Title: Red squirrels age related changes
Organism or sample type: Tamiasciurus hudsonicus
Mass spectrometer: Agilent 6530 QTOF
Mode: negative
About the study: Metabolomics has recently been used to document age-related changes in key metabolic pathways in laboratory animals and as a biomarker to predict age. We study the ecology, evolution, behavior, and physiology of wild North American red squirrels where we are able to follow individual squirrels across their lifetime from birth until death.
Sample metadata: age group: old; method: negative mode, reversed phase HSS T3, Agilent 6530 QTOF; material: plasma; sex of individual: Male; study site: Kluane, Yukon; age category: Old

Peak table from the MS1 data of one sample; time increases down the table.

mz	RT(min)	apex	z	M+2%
420.149	1.59	2.8e3	1	-
257.957	1.60	2.4e3	-	-
264.050	1.60	2.1e3	-	-
198.074	1.60	1.2e4	-	-
188.049	1.60	4.7e3	-	-
226.073	1.60	1.9e3	-	-
330.072	1.60	1.7e3	-	-
164.836	1.61	5.0e3	-	-
265.045	1.61	4.2e3	-	-
283.160	1.61	4.0e3	1	-
255.960	1.61	3.7e3	-	-
282.082	1.61	3.2e3	-	-
159.030	1.61	3.0e3	-	-
218.063	1.61	2.6e3	-	-
266.060	1.61	2.1e3	-	-
250.041	1.61	2.1e3	-	-
237.053	1.62	1.7e3	-	-
147.065	1.63	9.3e3	-	-
173.041	1.63	2.4e3	-	-
173.008	1.63	2.4e3	-	-
175.063	1.63	2.3e3	-	-
273.075	1.63	2.0e3	-	-
318.071	1.63	1.7e3	-	-
145.053	1.64	4.5e3	1	-
162.996	1.64	2.6e3	-	-
160.998	1.65	8.0e3	-	-
177.075	1.66	2.1e3	-	-
165.039	1.67	2.3e3	-	-
157.013	1.70	1.8e3	-	-
195.810	1.70	2.0e3	-	-
273.073	1.72	3.6e3	1	-
197.047	1.72	2.9e3	-	-
128.054	1.72	2.1e3	-	-
227.067	1.72	2.1e3	1	-
197.051	1.73	2.7e3	-	-
265.041	1.73	2.5e3	-	-
220.066	1.73	2.3e3	-	-
160.061	1.74	2.0e3	-	-
401.131	1.74	2.0e3	-	-
143.049	1.76	1.7e3	-	-
432.115	1.77	1.8e3	-	-
203.056	1.78	8.0e3	1	-
227.904	1.78	1.7e3	-	-
219.077	1.81	2.3e3	-	-
393.102	1.82	1.2e4	1	-
207.084	1.82	6.9e3	1	-
475.167	1.82	2.2e3	1	-
615.095	1.83	6.0e3	1	40
677.088	1.83	3.0e3	1	17
318.062	1.84	2.0e3	-	-
366.043	1.85	4.0e3	-	-
387.023	1.85	1.1e4	1	-
367.040	1.85	2.2e3	1	-
593.113	1.86	1.2e4	1	36
187.026	1.86	3.2e3	-	-
308.081	1.86	2.8e3	-	-
550.165	1.87	1.1e4	1	8
282.084	1.87	9.3e3	-	-
847.200	1.87	9.3e3	1	15
803.235	1.87	9.0e3	1	11
129.019	1.87	8.7e3	1	-
571.132	1.87	8.1e3	1	56
818.246	1.87	7.2e3	1	14
586.142	1.87	6.4e3	1	37
840.227	1.87	2.5e3	-	-
88.988	1.87	2.1e3	-	-
397.097	1.87	1.9e3	-	-
391.938	1.87	1.8e3	-	-
410.131	1.88	8.8e3	-	-
413.132	1.88	6.7e3	1	16
357.100	1.88	5.1e3	-	-
655.103	1.88	5.0e3	-	-
292.140	1.88	3.8e3	1	-
205.035	1.88	3.8e3	-	-
841.198	1.88	2.3e3	1	-
428.126	1.89	3.7e3	1	-
625.121	1.89	3.4e3	1	-
427.915	1.89	2.5e3	1	90
326.036	1.89	1.8e3	-	-
592.154	1.89	1.7e3	-	-
327.030	1.90	4.4e3	-	-
182.045	1.90	3.0e3	-	-
197.055	1.90	3.3e3	-	-
403.048	1.90	3.1e3	1	-
160.044	1.92	8.1e3	-	-
145.051	1.92	6.7e3	-	-
324.072	1.95	9.8e3	-	-
164.946	1.95	3.1e3	-	-
367.022	1.95	2.4e3	-	-
387.008	1.95	4.9e3	-	-
197.807	1.95	4.5e3	-	-
199.804	1.96	1.8e3	-	-
319.068	1.96	1.8e3	-	-
259.816	1.97	1.9e3	-	-
207.050	1.98	2.8e3	-	-
257.819	1.99	5.7e3	-	-
207.836	1.99	1.7e3	-	-
255.822	2.00	5.5e3	-	-
195.810	2.00	3.4e3	-	-
160.058	2.02	2.2e3	-	-
217.031	2.03	2.0e3	-	-
157.013	2.04	2.5e3	-	-
233.979	2.04	2.0e3	-	-
164.945	2.05	3.2e3	-	-
165.037	2.05	2.1e3	-	-
205.840	2.06	1.7e3	-	-
146.981	2.08	1.7e3	-	-
203.055	2.11	4.4e3	-	-
131.035	2.13	9.3e3	1	-
251.078	2.14	2.3e3	-	-
145.051	2.15	1.2e4	-	-
87.009	2.15	1.7e3	-	-
274.002	2.15	4.0e3	-	-
191.025	2.16	3.0e3	1	-
177.023	2.16	1.8e3	-	-
315.081	2.17	1.9e3	-	-
129.019	2.19	2.2e3	-	-
147.065	2.20	7.1e3	-	-
208.080	2.20	2.0e3	-	-
133.050	2.22	2.0e3	-	-
190.050	2.23	5.5e3	-	-
141.017	2.23	2.8e3	-	-
275.064	2.24	3.6e3	-	-
295.099	2.24	1.8e3	-	-
116.044	2.28	7.4e3	-	-
117.055	2.29	8.6e3	1	-
309.117	2.29	2.2e3	-	-
245.113	2.30	1.9e3	-	-
172.999	2.30	3.9e3	-	-
234.984	2.30	2.2e3	-	-
309.119	2.30	2.1e3	-	-
235.029	2.31	1.9e3	-	-
253.068	2.32	2.2e3	-	-
174.992	2.32	2.0e3	-	-
293.087	2.33	3.4e3	-	-
365.135	2.33	2.9e3	-	-
183.027	2.35	7.4e3	1	-
283.069	2.36	2.3e3	1	-
174.955	2.39	3.2e3	-	-
157.012	2.40	2.2e3	-	-
217.986	2.41	2.1e3	-	-
277.085	2.43	3.0e3	1	-
313.057	2.43	2.4e3	-	-
129.019	2.44	3.0e3	-	-
140.986	2.44	1.8e3	-	-
164.942	2.45	2.0e3	-	-
197.023	2.46	2.4e3	-	-
185.043	2.46	2.1e3	-	-
215.033	2.48	8.9e3	-	-
275.056	2.48	3.2e3	-	-
207.050	2.48	2.7e3	-	-
171.066	2.48	2.0e3	-	-
439.102	2.49	1.0e4	1	37
131.035	2.49	7.4e3	-	-
293.056	2.49	6.1e3	-	-
289.944	2.49	3.5e3	-	-
295.054	2.49	3.2e3	-	-
300.047	2.49	2.5e3	-	-
188.092	2.49	2.3e3	-	-
291.942	2.49	1.9e3	-	-
445.118	2.49	1.8e3	-	-
304.116	2.49	1.7e3	-	-
241.977	2.49	1.7e3	-	-
344.135	2.50	3.5e3	-	-
564.193	2.50	3.4e3	1	-
683.267	2.50	3.4e3	1	-
222.030	2.50	8.5e3	1	31
419.119	2.50	3.3e3	1	-
403.123	2.50	2.8e3	-	-
429.076	2.50	2.0e3	1	-
260.059	2.51	3.6e3	-	-
284.018	2.51	2.5e3	-	-
413.103	2.51	2.2e3	-	-
538.193	2.51	1.7e3	1	-
309.109	2.52	4.7e3	1	-
365.019	2.52	4.6e3	1	-
301.057	2.52	2.7e3	-	-
200.048	2.52	2.3e3	1	49
593.126	2.52	1.9e3	-	-
246.945	2.55	6.1e3	-	-
329.150	2.55	2.4e3	1	-
398.029	2.55	1.8e3	1	-
147.045	2.56	3.7e3	-	-
248.944	2.56	2.9e3	-	-
392.013	2.56	1.8e3	-	-
376.047	2.57	1.2e4	1	9
109.029	2.57	1.1e4	1	-
402.959	2.57	9.8e3	1	8
268.941	2.59	5.6e3	-	-
422.944	2.60	2.8e3	-	-
416.933	2.60	2.7e3	1	18
612.938	2.60	2.6e3	1	22
59.014	2.60	2.2e3	-	-
141.018	2.62	2.1e3	-	-
256.973	2.64	8.8e3	1	7
197.807	2.65	1.0e4	-	-
195.811	2.65	8.8e3	-	-
199.804	2.65	5.7e3	-	-
129.019	2.65	2.2e3	-	-
206.996	2.65	3.2e3	-	-
278.955	2.65	2.6e3	-	-
255.822	2.69	5.5e3	-	-
259.817	2.70	2.3e3	-	-
343.067	2.70	2.3e3	-	-
257.819	2.71	4.8e3	-	-
293.088	2.72	2.6e3	-	-
225.061	2.76	2.0e3	-	-
174.956	2.78	3.9e3	-	-
294.066	2.79	1.8e3	-	-
313.057	2.80	3.5e3	1	-
171.066	2.82	2.9e3	-	-
287.088	2.83	7.1e3	1	-
277.060	2.84	4.2e3	-	-
241.081	2.84	2.2e3	-	-
145.051	2.84	2.1e3	-	-
236.096	2.86	2.0e3	-	-
164.939	2.86	1.7e3	-	-
309.109	2.88	7.7e3	1	-
131.035	2.89	5.7e3	-	-
87.046	2.89	2.5e3	-	-
301.057	2.91	3.4e3	1	-
329.085	2.91	2.5e3	-	-
194.046	2.91	2.0e3	-	-
233.013	2.91	4.5e3	-	-
215.033	2.93	1.9e3	-	-
315.074	2.95	2.0e3	-	-
326.124	2.95	1.9e3	-	-
73.030	2.98	3.2e3	-	-
175.014	2.98	2.7e3	-	-
185.043	3.00	5.4e3	-	-
483.075	3.00	2.7e3	-	-
279.108	3.01	5.3e3	-	-
229.069	3.01	1.7e3	-	-
161.080	3.01	1.1e4	1	-
246.994	3.01	7.6e3	-	-
207.050	3.06	3.2e3	-	-
130.087	3.06	2.6e3	-	-
612.310	3.06	2.4e3	1	-
59.015	3.08	1.8e3	-	-
216.982	3.11	6.3e3	-	-
194.046	3.11	3.4e3	-	-
87.045	3.11	2.9e3	-	-
313.050	3.11	2.6e3	-	-
241.920	3.11	2.4e3	-	-
368.972	3.12	7.7e3	1	-
195.811	3.12	4.5e3	-	-
243.917	3.12	1.8e3	-	-
240.978	3.13	8.0e3	-	-
255.822	3.13	6.8e3	-	-
257.819	3.13	6.5e3	-	-
197.807	3.13	6.0e3	-	-
230.951	3.13	3.9e3	-	-
199.805	3.13	3.1e3	-	-
259.816	3.13	2.5e3	-	-
205.839	3.14	1.9e3	-	-
160.842	3.15	1.0e4	-	-
162.839	3.15	8.9e3	-	-
164.836	3.15	3.1e3	-	-
149.025	3.21	2.8e3	-	-
203.997	3.21	1.7e3	-	-
132.048	3.22	2.7e3	1	-
180.015	3.24	5.3e3	-	-
217.013	3.25	5.3e3	1	-
230.994	3.34	2.7e3	-	-
313.090	3.34	2.6e3	-	-
329.088	3.34	1.8e3	-	-
230.996	3.36	3.3e3	-	-
365.025	3.36	1.7e3	-	-
286.090	3.38	9.2e3	1	-
343.977	3.38	4.2e3	-	-
459.196	3.38	3.2e3	1	-
378.944	3.38	2.0e3	-	-
380.942	3.38	1.9e3	-	-
316.074	3.38	1.8e3	-	-
276.062	3.39	5.6e3	1	30
345.975	3.39	2.9e3	1	18
342.969	3.39	2.1e3	-	-
316.071	3.39	1.8e3	-	-
354.078	3.39	1.7e3	-	-
216.981	3.41	3.6e3	-	-
313.058	3.41	2.5e3	-	-
382.100	3.43	2.4e3	-	-
176.038	3.44	5.3e3	-	-
212.002	3.45	7.9e3	-	-
212.051	3.46	3.1e3	-	-
197.024	3.49	1.8e3	-	-
194.045	3.50	5.8e3	-	-
185.043	3.50	4.7e3	-	-
175.013	3.50	3.0e3	-	-
329.088	3.54	2.3e3	-	-
167.033	3.55	2.3e3	-	-
213.039	3.56	2.0e3	-	-
483.082	3.60	3.8e3	1	-
215.033	3.60	2.7e3	-	-
343.068	3.61	4.0e3	-	-
289.096	3.61	5.9e3	1	-
197.043	3.61	2.6e3	-	-
345.121	3.61	1.9e3	-	-
237.044	3.62	6.8e3	-	-
266.071	3.62	2.5e3	-	-
339.061	3.62	1.9e3	-	-
217.020	3.63	6.4e3	-	-
265.073	3.63	5.9e3	-	-
274.041	3.63	5.7e3	1	-
187.061	3.63	2.1e3	-	-
212.002	3.64	7.1e3	-	-
207.059	3.64	2.6e3	-	-
333.043	3.64	2.1e3	-	-
489.112	3.65	2.4e3	1	-
262.046	3.65	2.3e3	-	-
300.073	3.65	2.2e3	-	-
303.071	3.66	5.4e3	1	-
434.211	3.66	2.1e3	-	-
301.067	3.66	2.1e3	-	-
221.093	3.66	1.9e3	-	-
523.143	3.66	1.7e3	-	-
655.227	3.66	5.3e3	1	72
243.049	3.66	3.5e3	-	-
249.087	3.66	3.1e3	-	-
487.113	3.66	2.9e3	-	-
208.061	3.66	2.8e3	-	-
499.118	3.66	1.9e3	-	-
843.302	3.66	1.7e3	-	-
411.163	3.67	1.0e4	1	-
191.019	3.67	6.9e3	1	-
189.076	3.67	5.6e3	-	-
649.209	3.67	3.6e3	1	66
433.147	3.67	3.3e3	-	-
497.137	3.67	3.2e3	-	-
868.265	3.67	2.8e3	1	92
665.181	3.67	2.3e3	1	90
281.072	3.67	2.0e3	-	-
263.039	3.68	8.4e3	-	-
839.311	3.68	4.2e3	1	95
195.113	3.68	2.4e3	-	-
116.052	3.68	2.4e3	-	-
665.186	3.68	2.4e3	1	84
434.209	3.68	2.2e3	-	-
285.059	3.69	3.6e3	-	-
371.122	3.69	3.0e3	1	38
491.123	3.69	2.7e3	1	-
242.059	3.69	2.7e3	-	-
383.145	3.69	1.8e3	1	-
322.006	3.70	1.2e4	-	-
497.130	3.70	3.4e3	1	-
323.019	3.70	2.5e3	-	-
248.061	3.70	2.1e3	-	-
324.006	3.70	1.7e3	-	-
264.050	3.71	1.8e3	-	-
299.072	3.71	5.3e3	-	-
253.063	3.71	3.4e3	-	-
333.041	3.71	2.1e3	-	-
355.069	3.72	3.4e3	-	-
339.066	3.72	2.8e3	1	-
247.027	3.72	2.0e3	-	-
382.100	3.74	3.9e3	-	-
239.009	3.74	3.4e3	-	-
243.046	3.76	3.0e3	-	-
131.071	3.76	3.0e3	-	-
113.060	3.76	3.0e3	-	-
175.063	3.77	4.6e3	-	-
375.180	3.77	3.2e3	-	-
197.026	3.78	2.0e3	-	-
178.977	3.80	1.7e3	-	-
373.093	3.81	1.9e3	-	-
175.095	3.84	2.0e3	-	-
137.024	3.86	1.9e3	-	-
162.838	3.88	7.7e3	-	-
164.836	3.88	2.9e3	-	-
243.044	3.88	2.3e3	-	-
160.842	3.89	8.2e3	-	-
383.119	3.91	2.0e3	1	-
305.914	3.91	3.9e3	-	-
307.913	3.91	2.5e3	-	-
363.106	3.92	2.1e3	-	-
249.038	3.93	5.0e3	1	-
375.034	3.93	2.8e3	-	-
311.076	3.93	1.9e3	-	-
163.040	3.93	1.8e3	-	-
490.103	3.93	1.7e3	-	-
400.161	3.94	1.9e3	-	-
603.097	3.94	1.7e3	1	-
264.109	3.95	2.6e3	-	-
256.077	3.95	2.1e3	-	-
218.104	3.96	1.1e4	1	-
422.114	3.96	6.7e3	1	10
254.081	3.96	5.7e3	-	-
504.173	3.96	3.5e3	1	-
247.028	3.96	4.5e3	-	-
198.988	3.96	2.6e3	-	-
609.076	3.96	1.9e3	-	-
131.070	3.97	3.5e3	-	-
296.048	3.97	2.7e3	1	-
490.081	3.97	1.8e3	-	-
511.055	3.98	3.5e3	1	-
374.959	4.00	2.0e3	-	-
296.049	4.01	2.5e3	-	-
445.903	4.04	3.5e3	-	-
224.055	4.04	2.5e3	-	-
355.067	4.06	3.9e3	1	-
